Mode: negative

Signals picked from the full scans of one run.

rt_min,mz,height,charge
17.70,158.905,8.0e1,-
17.70,593.143,7.4e1,-
17.70,452.911,5.7e1,-
17.72,248.952,9.5e1,-
17.72,384.920,7.3e1,-
17.74,112.981,2.2e2,-
17.75,806.608,8.0e1,1
17.75,160.904,7.4e1,-
17.85,122.964,9.6e1,-
17.94,146.933,1.0e2,-
17.94,352.839,6.2e1,-
17.96,424.726,5.3e1,-
17.97,566.622,6.7e1,-
17.97,144.892,5.0e1,-
17.97,218.822,4.9e1,-
17.99,300.778,8.8e1,-
17.99,451.677,7.8e1,-
17.99,190.881,5.8e1,-
17.99,515.600,4.9e1,-
18.01,305.774,1.5e2,-
18.01,698.489,5.0e1,-
18.01,512.598,4.9e1,-
18.01,405.696,4.9e1,-
18.01,407.702,4.5e1,-
18.02,303.774,1.0e2,-
18.02,363.709,9.0e1,-
18.02,362.712,8.8e1,-
18.02,596.557,7.8e1,-
18.02,444.664,7.3e1,-
18.02,599.553,7.1e1,-
18.02,598.556,6.7e1,-
18.02,404.694,6.5e1,-
18.02,357.706,6.1e1,-
18.02,146.893,5.9e1,-
18.02,442.669,5.7e1,-
18.02,548.585,5.6e1,-
18.02,550.593,5.4e1,-
18.02,781.430,5.4e1,-
18.02,735.447,4.5e1,-
18.04,304.775,2.1e2,-
18.04,448.663,1.1e2,-
18.04,450.665,1.0e2,-
18.04,592.555,8.4e1,-
18.04,519.593,8.3e1,-
18.04,591.558,8.1e1,-
18.04,445.663,7.0e1,-
18.04,509.604,6.5e1,-
18.04,299.781,6.3e1,-
18.04,454.661,6.2e1,-
18.04,702.475,5.9e1,-
18.04,406.704,5.7e1,-
18.04,549.587,5.6e1,-
18.04,659.482,5.0e1,-
18.04,356.708,4.9e1,-
18.04,738.448,4.8e1,-
18.04,740.455,4.7e1,-
18.04,706.487,4.4e1,-
18.04,481.669,4.3e1,-
18.06,302.775,1.6e2,-
18.06,308.774,1.4e2,-
18.06,301.774,1.1e2,-
18.06,310.776,8.5e1,-
18.06,446.669,8.2e1,-
18.06,594.552,7.6e1,-
18.06,593.551,7.4e1,-
18.06,597.556,7.4e1,-
18.06,359.705,7.4e1,-
18.06,453.670,7.4e1,-
18.06,402.701,6.1e1,-
18.06,478.658,5.2e1,-
18.06,586.558,4.9e1,-
18.06,506.597,4.9e1,-
18.06,551.590,4.6e1,-
18.06,443.670,4.6e1,-
18.06,782.431,4.4e1,-
18.06,403.700,4.4e1,-
18.08,300.777,9.4e1,-
18.08,451.664,8.8e1,-
18.08,361.706,8.4e1,-
18.08,452.671,8.1e1,-
18.08,590.545,7.9e1,-
18.08,567.603,5.5e1,-
18.08,510.600,5.1e1,-
18.08,708.464,4.4e1,-
18.08,503.596,4.3e1,-
18.09,360.706,9.8e1,-
18.09,362.707,8.8e1,-
18.09,595.553,6.8e1,-
18.09,587.549,6.0e1,-
18.09,546.590,4.9e1,-
18.11,307.779,1.0e2,-
18.11,507.608,5.5e1,-
18.11,588.560,5.0e1,-
18.11,309.779,5.0e1,-
18.13,512.605,4.9e1,-
18.13,591.536,4.8e1,-
18.14,301.776,7.7e1,-
18.23,363.705,5.4e1,-
18.25,444.671,4.4e1,-
18.28,364.716,5.0e1,-
